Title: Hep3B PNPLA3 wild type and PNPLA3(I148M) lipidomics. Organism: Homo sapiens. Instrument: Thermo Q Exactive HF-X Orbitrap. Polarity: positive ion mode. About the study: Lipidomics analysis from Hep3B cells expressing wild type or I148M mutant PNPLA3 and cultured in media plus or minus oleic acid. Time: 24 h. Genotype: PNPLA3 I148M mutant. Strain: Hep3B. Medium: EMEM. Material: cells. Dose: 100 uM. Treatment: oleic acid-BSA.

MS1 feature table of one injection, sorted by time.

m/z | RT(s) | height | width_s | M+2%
295.227 | 1127 | 5.1e5 | 11 | -
942.811 | 1128 | 5.7e6 | 6 | 36
394.353 | 1128 | 6.6e5 | 119 | -
1493.021 | 1129 | 4.9e6 | 10 | -
1425.979 | 1129 | 3.9e6 | 10 | 48
1447.958 | 1129 | 2.2e6 | 9 | -
904.797 | 1129 | 1.3e6 | 7 | -
954.789 | 1130 | 3.8e6 | 6 | 53
790.762 | 1130 | 2.0e6 | 4 | -
948.767 | 1130 | 1.5e6 | 13 | -
604.538 | 1130 | 1.5e6 | 21 | -
959.743 | 1130 | 1.1e6 | 4 | 58
909.747 | 1130 | 1.0e6 | 11 | -
878.780 | 1130 | 8.9e5 | 10 | -
883.736 | 1130 | 8.1e5 | 21 | -
933.727 | 1130 | 6.7e5 | 6 | -
621.487 | 1130 | 5.4e5 | 8 | -
913.668 | 1131 | 3.2e6 | 10 | -
928.772 | 1131 | 2.8e6 | 6 | -
547.472 | 1131 | 1.1e6 | 12 | -
898.753 | 1131 | 8.9e5 | 4 | -
1425.392 | 1131 | 6.9e5 | 4 | -
214.350 | 1131 | 6.0e5 | 4 | -
1427.391 | 1131 | 5.7e5 | 4 | -
913.720 | 1131 | 5.4e5 | 4 | -
866.778 | 1132 | 3.6e6 | 5 | 24
577.519 | 1132 | 2.7e6 | 17 | -
858.691 | 1132 | 1.9e6 | 6 | -
840.763 | 1132 | 9.0e5 | 5 | -
931.763 | 1132 | 7.8e5 | 8 | -
800.687 | 1132 | 7.4e5 | 20 | -
854.723 | 1133 | 2.9e6 | 10 | -
682.614 | 1133 | 1.7e6 | 4 | -
989.699 | 1133 | 1.5e6 | 4 | 34
828.709 | 1133 | 1.2e6 | 19 | -
1024.797 | 1133 | 6.6e5 | 5 | -
934.785 | 1133 | 5.9e5 | 12 | -
907.757 | 1133 | 5.8e5 | 5 | -
973.726 | 1134 | 4.1e6 | 4 | 24
995.785 | 1134 | 4.1e6 | 6 | 26
947.710 | 1134 | 2.8e6 | 5 | -
1404.990 | 1134 | 1.2e6 | 9 | 42
963.684 | 1134 | 1.1e6 | 5 | -
964.796 | 1135 | 3.3e6 | 5 | -
880.733 | 1135 | 2.7e6 | 8 | 27
994.786 | 1135 | 2.4e6 | 9 | -
938.780 | 1135 | 1.9e6 | 5 | -
1473.971 | 1135 | 1.3e6 | 10 | 65
488.482 | 1135 | 7.0e5 | 5 | -
391.284 | 1135 | 5.4e5 | 94 | -
804.711 | 1136 | 4.2e6 | 22 | -
923.710 | 1136 | 4.1e6 | 9 | -
1451.994 | 1136 | 2.9e6 | 7 | 46
939.684 | 1136 | 1.5e6 | 10 | 35
994.842 | 1137 | 3.3e6 | 5 | 32
1431.006 | 1137 | 3.3e6 | 9 | 41
599.503 | 1137 | 9.7e5 | 9 | -
809.662 | 1137 | 6.8e5 | 13 | -
968.825 | 1137 | 3.7e6 | 9 | 28
974.783 | 1137 | 1.0e6 | 9 | -
1000.798 | 1137 | 6.0e5 | 17 | -
921.828 | 1138 | 4.0e6 | 21 | -
948.844 | 1138 | 8.2e5 | 11 | -
1020.799 | 1138 | 7.5e5 | 12 | -
821.663 | 1139 | 6.2e6 | 5 | -
894.806 | 1139 | 4.3e6 | 13 | 21
603.534 | 1139 | 3.2e6 | 23 | -
837.636 | 1139 | 1.9e6 | 5 | -
899.761 | 1139 | 1.9e6 | 8 | -
884.770 | 1139 | 5.1e5 | 7 | -
790.692 | 1140 | 7.1e6 | 6 | -
863.651 | 1140 | 2.8e6 | 7 | 22
956.769 | 1140 | 1.3e6 | 12 | -
930.754 | 1140 | 1.2e6 | 5 | -
795.647 | 1140 | 1.1e6 | 6 | -
896.710 | 1140 | 6.2e5 | 4 | -
1457.021 | 1141 | 2.8e6 | 10 | 49
804.778 | 1141 | 1.1e6 | 4 | -
878.780 | 1141 | 7.4e5 | 5 | -
1495.037 | 1142 | 4.6e6 | 19 | -
631.566 | 1142 | 5.2e5 | 6 | -
992.828 | 1143 | 3.2e6 | 5 | -
947.841 | 1143 | 2.1e6 | 19 | -
367.336 | 1143 | 1.8e6 | 5 | -
759.673 | 1143 | 1.1e6 | 148 | -
1519.038 | 1143 | 6.7e5 | 15 | -
787.623 | 1144 | 3.0e6 | 7 | -
891.672 | 1144 | 6.3e5 | 6 | -
297.242 | 1144 | 5.3e5 | 8 | -
822.717 | 1145 | 3.0e6 | 7 | -
467.409 | 1145 | 2.7e6 | 6 | -
339.289 | 1145 | 9.4e5 | 12 | -
746.630 | 1145 | 8.8e5 | 4 | -
786.224 | 1145 | 6.3e5 | 11 | -
521.456 | 1145 | 7.7e6 | 10 | -
495.441 | 1145 | 4.7e6 | 6 | -
813.637 | 1145 | 4.7e6 | 11 | 20
1392.990 | 1145 | 3.5e6 | 11 | 35
848.733 | 1145 | 3.4e6 | 7 | 22
854.723 | 1145 | 2.8e6 | 5 | -
949.725 | 1145 | 2.8e6 | 8 | 30
1021.797 | 1145 | 1.8e6 | 6 | 41
965.699 | 1145 | 1.3e6 | 7 | -
982.788 | 1145 | 1.2e6 | 5 | -
808.738 | 1145 | 9.8e5 | 9 | -
1516.352 | 1145 | 9.8e5 | 5 | -
724.681 | 1145 | 9.7e5 | 5 | -
939.740 | 1145 | 8.9e5 | 12 | -
1618.401 | 1145 | 7.6e5 | 6 | -
1572.335 | 1145 | 7.5e5 | 7 | 60
493.425 | 1146 | 4.5e6 | 6 | -
750.696 | 1146 | 3.1e6 | 5 | -
1401.979 | 1146 | 2.2e6 | 9 | 37
999.741 | 1146 | 2.2e6 | 5 | -
520.508 | 1146 | 2.1e6 | 5 | -
1541.367 | 1146 | 1.5e6 | 7 | 82
383.330 | 1146 | 1.2e6 | 6 | -
1015.716 | 1146 | 1.1e6 | 4 | -
1423.960 | 1146 | 1.0e6 | 12 | -
802.764 | 1146 | 8.3e5 | 6 | -
451.414 | 1146 | 6.7e5 | 4 | -
619.529 | 1146 | 5.3e5 | 10 | -
788.623 | 1147 | 1.8e6 | 9 | -
1547.325 | 1147 | 1.1e6 | 5 | -
835.757 | 1147 | 6.9e5 | 14 | -
799.269 | 1147 | 6.0e5 | 5 | -
824.723 | 1147 | 5.3e5 | 6 | -
547.472 | 1148 | 7.1e6 | 12 | -
804.779 | 1148 | 6.9e6 | 4 | 17
880.735 | 1148 | 5.9e6 | 5 | -
944.823 | 1148 | 2.2e6 | 13 | -
973.726 | 1148 | 2.1e6 | 5 | -
1567.380 | 1148 | 1.4e6 | 7 | 70
792.793 | 1148 | 1.0e6 | 6 | -
976.743 | 1148 | 9.8e5 | 5 | -
999.802 | 1148 | 7.4e5 | 7 | -
904.832 | 1148 | 7.3e5 | 5 | -
1483.038 | 1148 | 6.6e5 | 8 | -
778.763 | 1148 | 6.2e5 | 4 | -
205.075 | 1148 | 6.2e5 | 12 | -
1427.994 | 1149 | 5.2e6 | 11 | -
704.630 | 1149 | 1.2e6 | 189 | -
1046.818 | 1150 | 1.1e6 | 5 | -
994.839 | 1150 | 8.1e5 | 4 | -
830.724 | 1151 | 4.5e6 | 14 | -
1496.041 | 1151 | 3.9e6 | 20 | -
946.837 | 1151 | 3.0e6 | 15 | -
889.667 | 1151 | 2.6e6 | 10 | -
1449.973 | 1151 | 2.5e6 | 10 | -
1643.412 | 1151 | 1.0e6 | 8 | -
1720.449 | 1151 | 7.1e5 | 12 | -
518.493 | 1151 | 6.5e5 | 6 | -
890.671 | 1152 | 2.3e6 | 8 | -
875.753 | 1152 | 1.7e6 | 12 | -
848.681 | 1152 | 1.6e6 | 6 | -
1674.382 | 1152 | 7.7e5 | 7 | -
793.666 | 1152 | 7.4e5 | 4 | -
246.243 | 1152 | 6.0e5 | 14 | -
1428.998 | 1153 | 3.8e6 | 11 | -
932.770 | 1153 | 3.1e6 | 12 | -
1594.399 | 1153 | 1.4e6 | 11 | -
863.650 | 1153 | 1.1e6 | 6 | -
1700.397 | 1153 | 8.3e5 | 4 | -
1745.458 | 1153 | 7.7e5 | 5 | 105
878.730 | 1153 | 6.1e5 | 4 | -
915.684 | 1153 | 5.7e6 | 6 | -
573.487 | 1153 | 2.3e6 | 15 | -
1669.429 | 1153 | 1.7e6 | 9 | 67
214.350 | 1153 | 1.7e6 | 12 | -
951.784 | 1153 | 1.6e6 | 9 | -
882.757 | 1153 | 1.6e6 | 5 | -
1695.443 | 1153 | 1.3e6 | 6 | 89
1773.483 | 1153 | 7.3e5 | 4 | -
866.667 | 1153 | 6.9e5 | 4 | -
811.916 | 1153 | 6.8e5 | 8 | -
825.615 | 1153 | 6.5e5 | 8 | -
597.487 | 1153 | 5.9e5 | 8 | -
265.132 | 1153 | 5.4e5 | 12 | -
411.362 | 1154 | 1.3e6 | 4 | -
936.797 | 1154 | 1.1e6 | 4 | -
1645.421 | 1154 | 1.1e6 | 9 | -
595.472 | 1154 | 1.0e6 | 4 | -
1598.349 | 1154 | 7.2e5 | 9 | -
787.606 | 1154 | 6.1e5 | 14 | -
408.368 | 1154 | 5.2e5 | 32 | -
1454.009 | 1155 | 4.8e6 | 9 | 45
839.652 | 1155 | 3.5e6 | 16 | 27
1475.988 | 1155 | 2.4e6 | 12 | 56
550.491 | 1155 | 2.2e6 | 7 | -
890.779 | 1155 | 1.6e6 | 8 | -
523.472 | 1155 | 1.4e6 | 14 | -
1619.410 | 1155 | 1.3e6 | 6 | 81
1625.371 | 1155 | 1.1e6 | 6 | -
801.692 | 1155 | 7.8e5 | 21 | -
571.461 | 1155 | 7.3e5 | 17 | -
1647.435 | 1155 | 5.5e5 | 6 | -
874.749 | 1156 | 2.7e6 | 12 | -
718.646 | 1156 | 2.5e6 | 129 | -
724.680 | 1156 | 1.4e6 | 4 | -
1593.396 | 1156 | 1.1e6 | 12 | -
860.770 | 1156 | 9.7e5 | 15 | -
1707.424 | 1156 | 7.3e5 | 4 | -
876.755 | 1156 | 6.4e5 | 10 | -
857.742 | 1157 | 6.1e6 | 12 | -
665.598 | 1157 | 3.9e6 | 95 | -
519.440 | 1157 | 2.9e6 | 11 | -
1250.136 | 1157 | 1.9e6 | 5 | -
1682.414 | 1157 | 1.6e6 | 4 | -
901.647 | 1157 | 1.6e6 | 4 | -
936.742 | 1157 | 1.6e6 | 4 | -
671.503 | 1157 | 1.4e6 | 6 | -
399.252 | 1157 | 1.3e6 | 5 | -
739.568 | 1157 | 8.6e5 | 7 | -
455.315 | 1157 | 8.2e5 | 4 | -
645.489 | 1157 | 6.7e5 | 4 | -
441.299 | 1157 | 6.3e5 | 7 | -
424.363 | 1157 | 5.5e5 | 12 | -
885.673 | 1158 | 6.0e6 | 4 | 23
902.648 | 1158 | 1.5e6 | 4 | -
713.550 | 1158 | 1.5e6 | 4 | -
781.613 | 1158 | 1.4e6 | 4 | -
467.315 | 1158 | 1.3e6 | 4 | -
603.441 | 1158 | 1.2e6 | 4 | -
535.378 | 1158 | 1.2e6 | 4 | -
619.530 | 1158 | 1.2e6 | 7 | -
1026.813 | 1158 | 1.1e6 | 5 | -
504.040 | 1158 | 1.0e6 | 30 | -
1267.156 | 1158 | 9.8e5 | 5 | -
577.424 | 1158 | 7.3e5 | 4 | -
536.382 | 1158 | 7.0e5 | 4 | -
922.829 | 1158 | 5.9e5 | 4 | -
945.823 | 1159 | 3.7e6 | 6 | -
991.714 | 1159 | 2.3e6 | 6 | 52
939.742 | 1159 | 1.6e6 | 5 | -
574.491 | 1159 | 1.2e6 | 13 | -
551.498 | 1159 | 7.9e5 | 12 | -
975.741 | 1160 | 5.7e6 | 6 | 29
949.726 | 1160 | 4.2e6 | 5 | -
601.519 | 1160 | 3.2e6 | 12 | -
1001.755 | 1160 | 2.1e6 | 5 | -
965.701 | 1160 | 1.5e6 | 4 | -
218.211 | 1160 | 7.9e5 | 44 | -
960.790 | 1160 | 5.7e5 | 9 | -
1023.817 | 1161 | 3.3e6 | 5 | -
913.726 | 1161 | 1.3e6 | 6 | -
860.732 | 1161 | 8.3e5 | 4 | -
1566.416 | 1161 | 8.1e5 | 5 | -
726.691 | 1161 | 7.9e5 | 8 | -
861.695 | 1161 | 7.6e5 | 7 | -
271.151 | 1161 | 5.7e5 | 7 | -
1497.051 | 1162 | 3.0e6 | 20 | 47
886.748 | 1162 | 2.9e6 | 9 | -
900.765 | 1162 | 2.8e6 | 9 | -
1433.020 | 1162 | 2.3e6 | 12 | 42
866.779 | 1162 | 1.9e6 | 5 | -
994.840 | 1162 | 9.2e5 | 10 | -
217.105 | 1162 | 6.4e5 | 7 | -
330.264 | 1162 | 5.9e5 | 41 | -
865.667 | 1162 | 2.7e6 | 6 | 29
811.677 | 1162 | 2.2e6 | 14 | -
599.503 | 1162 | 2.1e6 | 11 | -
285.242 | 1162 | 6.4e5 | 27 | -
725.606 | 1162 | 5.9e5 | 7 | -
915.684 | 1163 | 6.3e6 | 9 | -
951.785 | 1163 | 2.3e6 | 9 | -
545.456 | 1163 | 2.1e6 | 6 | -
785.663 | 1163 | 1.5e6 | 8 | -
1727.419 | 1163 | 1.1e6 | 6 | -
1802.447 | 1163 | 9.4e5 | 6 | -
452.394 | 1163 | 8.1e5 | 62 | -
507.441 | 1163 | 8.1e5 | 5 | -
937.779 | 1164 | 3.7e6 | 6 | -
1459.036 | 1164 | 2.9e6 | 10 | 49
889.666 | 1164 | 2.0e6 | 5 | -
595.471 | 1164 | 1.8e6 | 5 | -
902.628 | 1164 | 1.8e6 | 7 | -
886.984 | 1164 | 1.7e6 | 6 | -
1695.446 | 1164 | 1.2e6 | 5 | -
535.472 | 1164 | 1.2e6 | 11 | -
384.325 | 1164 | 1.1e6 | 37 | -
223.685 | 1164 | 9.2e5 | 7 | -
1000.900 | 1164 | 8.5e5 | 72 | -
754.691 | 1165 | 5.9e6 | 4 | -
1797.491 | 1165 | 4.2e6 | 5 | -
873.694 | 1165 | 4.0e6 | 5 | -
1771.475 | 1165 | 2.7e6 | 4 | 110
577.518 | 1165 | 2.5e6 | 13 | -
523.472 | 1165 | 2.5e6 | 8 | -
1721.461 | 1165 | 2.2e6 | 6 | 85
912.768 | 1165 | 2.0e6 | 7 | -
1803.453 | 1165 | 1.7e6 | 6 | -
496.420 | 1165 | 1.6e6 | 7 | -
887.974 | 1165 | 1.2e6 | 5 | -
903.643 | 1165 | 1.1e6 | 6 | -
986.885 | 1165 | 1.0e6 | 10 | -
223.690 | 1165 | 8.8e5 | 7 | -
862.748 | 1165 | 8.8e5 | 14 | -
408.368 | 1165 | 5.6e5 | 17 | -
549.487 | 1166 | 6.2e6 | 8 | -
649.519 | 1166 | 3.1e6 | 7 | -
1747.475 | 1166 | 2.7e6 | 6 | 80
969.836 | 1166 | 1.9e6 | 23 | -
878.729 | 1166 | 1.5e6 | 9 | -
1753.435 | 1166 | 1.3e6 | 7 | -
230.195 | 1166 | 1.3e6 | 6 | -
703.655 | 1166 | 1.2e6 | 30 | -
419.315 | 1166 | 1.1e6 | 101 | -
230.439 | 1166 | 1.0e6 | 6 | -
1684.445 | 1166 | 9.8e5 | 6 | -
1711.467 | 1166 | 8.9e5 | 8 | -
976.793 | 1167 | 7.6e6 | 6 | 30
1823.507 | 1167 | 7.0e6 | 4 | 76
912.662 | 1167 | 4.2e6 | 6 | -
576.507 | 1167 | 3.3e6 | 7 | -
621.488 | 1167 | 3.2e6 | 5 | -
904.747 | 1167 | 2.8e6 | 5 | -
921.860 | 1167 | 2.5e6 | 4 | -
230.188 | 1167 | 1.6e6 | 6 | -
1828.465 | 1167 | 1.6e6 | 3 | 88
623.502 | 1167 | 1.5e6 | 9 | -
658.596 | 1167 | 1.5e6 | 70 | -
290.269 | 1167 | 1.1e6 | 23 | -
1032.894 | 1167 | 1.1e6 | 7 | -
701.655 | 1167 | 1.0e6 | 4 | -
747.663 | 1167 | 8.2e5 | 27 | -
230.315 | 1167 | 6.4e5 | 3 | -
928.987 | 1168 | 3.8e6 | 6 | -
913.652 | 1168 | 2.7e6 | 4 | -
962.813 | 1168 | 2.5e6 | 6 | -
961.799 | 1168 | 1.8e6 | 18 | -
725.687 | 1168 | 1.8e6 | 19 | -
719.649 | 1168 | 1.3e6 | 68 | -
282.279 | 1168 | 1.1e6 | 97 | -
227.070 | 1168 | 9.5e5 | 7 | -
916.795 | 1168 | 7.9e5 | 7 | -
812.682 | 1169 | 1.3e6 | 14 | -
932.769 | 1169 | 9.9e5 | 7 | -
204.098 | 1169 | 7.0e5 | 27 | -
1022.816 | 1169 | 5.8e6 | 5 | 33
796.739 | 1169 | 5.0e6 | 5 | 13
837.693 | 1169 | 2.8e6 | 8 | -
958.785 | 1169 | 2.3e6 | 8 | -
1850.525 | 1169 | 1.6e6 | 6 | -
913.726 | 1169 | 1.4e6 | 6 | -
561.487 | 1169 | 1.1e6 | 13 | -
992.826 | 1169 | 1.0e6 | 13 | -
1736.479 | 1169 | 8.6e5 | 8 | -
1027.914 | 1169 | 8.3e5 | 5 | -
533.456 | 1169 | 6.5e5 | 9 | -
512.300 | 1169 | 6.3e5 | 7 | -
967.714 | 1170 | 5.1e6 | 6 | 23
1566.417 | 1170 | 3.4e6 | 5 | -
1002.811 | 1170 | 2.5e6 | 6 | -
369.351 | 1170 | 2.4e6 | 9 | -
1565.412 | 1170 | 2.2e6 | 5 | -
887.708 | 1170 | 1.5e6 | 5 | -
1395.007 | 1170 | 1.4e6 | 9 | -
1548.385 | 1170 | 1.2e6 | 5 | -
647.503 | 1170 | 7.0e5 | 5 | -
234.097 | 1170 | 5.9e5 | 6 | -
863.709 | 1171 | 1.5e6 | 7 | -
516.514 | 1171 | 1.3e6 | 5 | -
1424.031 | 1171 | 1.0e6 | 5 | -
988.829 | 1171 | 9.6e5 | 5 | -
931.916 | 1171 | 7.7e5 | 5 | -
967.817 | 1171 | 6.9e5 | 8 | -
659.512 | 1171 | 6.4e5 | 6 | -
934.840 | 1171 | 5.4e5 | 5 | -
968.916 | 1172 | 2.6e6 | 5 | -
888.763 | 1172 | 2.3e6 | 10 | -
951.883 | 1172 | 1.9e6 | 5 | -
835.748 | 1172 | 1.8e6 | 9 | -
838.698 | 1172 | 1.5e6 | 11 | -
882.807 | 1172 | 1.3e6 | 7 | -
1452.994 | 1172 | 1.3e6 | 10 | -
732.551 | 1172 | 9.3e5 | 10 | -
815.699 | 1172 | 8.8e5 | 6 | -
563.503 | 1172 | 7.2e5 | 5 | -
863.751 | 1172 | 7.2e5 | 6 | -
827.652 | 1172 | 6.0e5 | 6 | -
977.756 | 1173 | 3.1e6 | 5 | -
1403.996 | 1173 | 1.4e6 | 7 | -
730.661 | 1173 | 1.2e6 | 6 | -
1480.019 | 1173 | 1.1e6 | 6 | -
338.341 | 1173 | 9.5e5 | 95 | -
679.634 | 1173 | 9.3e5 | 20 | -
813.686 | 1173 | 8.6e5 | 6 | -
352.245 | 1173 | 6.2e5 | 7 | -
424.362 | 1173 | 5.8e5 | 6 | -
383.330 | 1174 | 1.9e6 | 5 | -
984.803 | 1174 | 1.9e6 | 8 | -
993.729 | 1174 | 1.2e6 | 7 | -
1010.820 | 1174 | 7.4e5 | 5 | -
682.654 | 1175 | 6.8e6 | 242 | -
703.626 | 1175 | 6.3e6 | 251 | -
926.780 | 1175 | 5.5e6 | 5 | -
1430.010 | 1175 | 4.4e6 | 9 | 47
699.603 | 1175 | 3.1e6 | 111 | -
1456.025 | 1175 | 3.0e6 | 8 | -
912.799 | 1175 | 1.7e6 | 5 | -
